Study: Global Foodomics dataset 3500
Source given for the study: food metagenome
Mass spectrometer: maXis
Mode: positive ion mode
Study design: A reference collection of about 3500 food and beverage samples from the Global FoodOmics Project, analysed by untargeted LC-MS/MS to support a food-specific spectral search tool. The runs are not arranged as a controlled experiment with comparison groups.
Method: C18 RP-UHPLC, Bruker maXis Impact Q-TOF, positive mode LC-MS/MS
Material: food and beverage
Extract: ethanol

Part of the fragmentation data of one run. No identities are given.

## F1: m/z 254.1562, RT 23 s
196.1149 15
195.1123 100
194.1268 5
168.1238 7
167.1191 24
154.0733 4
125.0710 22

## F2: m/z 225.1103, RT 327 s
211.0123 18
210.0098 18
209.0126 100
207.0288 55
194.9919 16
191.0012 53
176.9762 15

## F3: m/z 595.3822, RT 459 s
595.3820 100
595.2619 2

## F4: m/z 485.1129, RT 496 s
485.1129 100
301.0599 5

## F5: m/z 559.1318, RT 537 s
559.1302 100
357.0693 7
356.0723 3
301.0593 5
300.0625 3
299.0588 3
287.0070 3
226.0432 3
225.0584 6
223.0631 5

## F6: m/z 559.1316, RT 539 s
559.1298 100
359.0643 4
357.0654 6
301.0530 5
299.0621 11
287.0048 6
285.0120 8
226.0432 4
225.0588 10
223.0658 5

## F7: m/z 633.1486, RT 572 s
633.1484 100
361.0257 5
358.0680 6
357.0670 15
356.0704 7
355.0680 8
301.0592 10
299.0593 6
287.0092 6
223.0606 7

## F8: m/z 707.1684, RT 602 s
707.1685 100
373.0953 4
361.0256 4
357.0658 9
356.0702 5
355.0688 6
301.0604 3
299.0600 4
223.0637 3
184.0721 8

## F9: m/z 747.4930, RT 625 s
747.4949 85
622.4824 27
621.4814 58
605.5488 14
600.5065 14
599.5024 29
467.2578 15
359.2546 12
184.0717 32
148.9965 100

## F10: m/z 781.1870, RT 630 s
781.1868 100
373.1004 4
361.0274 6
357.0687 12
356.0703 10
355.0692 10
301.0609 4
299.0629 8
223.0627 6
184.0733 13

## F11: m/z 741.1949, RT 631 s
415.0364 27
360.0294 18
359.0273 59
355.0702 20
344.9754 18
299.0613 100
281.0505 20
239.0927 26
225.0427 20
167.0560 34

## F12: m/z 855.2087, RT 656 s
855.2074 100
373.0957 11
371.1010 13
360.0300 12
359.0302 13
357.0672 29
356.0698 30
355.0699 39
299.0623 19
223.0633 13

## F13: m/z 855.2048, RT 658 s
855.2065 100
373.1020 11
359.0310 14
357.0676 29
356.0684 29
355.0676 40
301.0597 13
300.0624 11
299.0609 24
223.0645 18

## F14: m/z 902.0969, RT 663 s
902.0974 100
899.6153 3
707.4636 4
649.4059 3
603.5320 2
533.3275 2
475.2982 3
417.2439 3

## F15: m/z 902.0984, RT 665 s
902.0985 100
765.4925 5
417.2509 4
190.9028 4

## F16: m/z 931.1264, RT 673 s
931.1200 100
907.6292 3
881.5735 3
823.5385 3
765.5051 3
591.3635 2
475.2912 3
203.1197 2

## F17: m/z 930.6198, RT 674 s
930.6184 100
881.5801 3
765.5018 3
707.4617 3
591.3699 3
533.3363 4

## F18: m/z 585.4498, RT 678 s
585.4490 100
80.9464 2

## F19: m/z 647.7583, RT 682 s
647.7585 100
645.5565 6
645.4669 6
645.4125 7
632.4268 6

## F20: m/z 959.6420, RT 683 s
959.6387 100
957.1443 4
534.3435 3
533.3260 4
475.2832 3
87.0434 4

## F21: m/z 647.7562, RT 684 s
647.7559 100
632.7523 9
632.0811 5
107.9667 5

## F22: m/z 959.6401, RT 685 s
959.6404 100
957.6837 3
823.5381 3
707.4559 4
649.4085 3
591.3634 5
533.3320 7
87.0431 5

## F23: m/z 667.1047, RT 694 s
667.1010 100
665.4932 5
652.1031 8
651.7715 11
158.9638 5
135.0006 5

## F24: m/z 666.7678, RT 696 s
666.7678 100
652.1060 5
651.7797 7
651.4377 7
452.7838 4
200.1183 4

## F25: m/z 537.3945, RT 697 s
537.3926 100
535.3119 6
426.8020 9
336.8015 7
203.0520 6

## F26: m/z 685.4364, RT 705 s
685.4357 100

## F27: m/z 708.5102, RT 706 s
664.4566 37
663.4539 84
609.3989 12
608.3947 45
607.3914 99
552.3326 41
551.3279 100
496.2714 24
495.2665 65
439.2055 13

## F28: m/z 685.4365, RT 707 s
685.4357 100

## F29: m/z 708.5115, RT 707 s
665.4589 9
664.4563 43
663.4534 87
608.3946 46
607.3912 100
552.3315 40
551.3273 94
496.2686 28
495.2650 78
439.2048 13

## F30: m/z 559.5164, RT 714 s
559.5178 100
158.9634 2

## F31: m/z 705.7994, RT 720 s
705.7991 100
690.8030 10
663.4531 22
649.4133 7
607.3946 14
552.3292 7
551.3339 26
495.2600 14
452.7863 8
226.9469 6

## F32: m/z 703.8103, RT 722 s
701.4500 40
690.7902 51
690.4700 59
690.1274 100
663.4570 41
607.3982 54
551.3248 78
495.2685 61
423.2636 45
209.0795 46

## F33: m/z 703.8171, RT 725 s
691.1339 47
690.8008 100
690.4677 65
607.3840 59
551.3297 77

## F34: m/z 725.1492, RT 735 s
725.1473 98
721.4659 5
710.1392 13
709.8191 8
709.4778 10
687.4442 8
686.4360 41
685.4352 100
577.5182 6
148.9965 22

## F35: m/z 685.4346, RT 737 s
685.4340 100
683.4534 4

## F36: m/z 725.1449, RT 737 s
725.1472 100
723.6023 3
710.1367 4
709.8096 7
709.4901 5
687.4302 6
686.4382 25
685.4346 57
599.5033 8
148.9952 11

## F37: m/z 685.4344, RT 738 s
685.4365 100
683.4287 7

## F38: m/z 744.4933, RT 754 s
744.4930 100
729.1622 5
621.4788 5
443.2601 6
301.2127 5
148.9984 6

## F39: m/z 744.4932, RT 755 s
744.4939 100
729.5123 5
729.1597 9
728.8196 10
539.3547 6
394.2414 8
148.9940 6

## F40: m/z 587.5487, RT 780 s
587.5466 100
587.4616 4
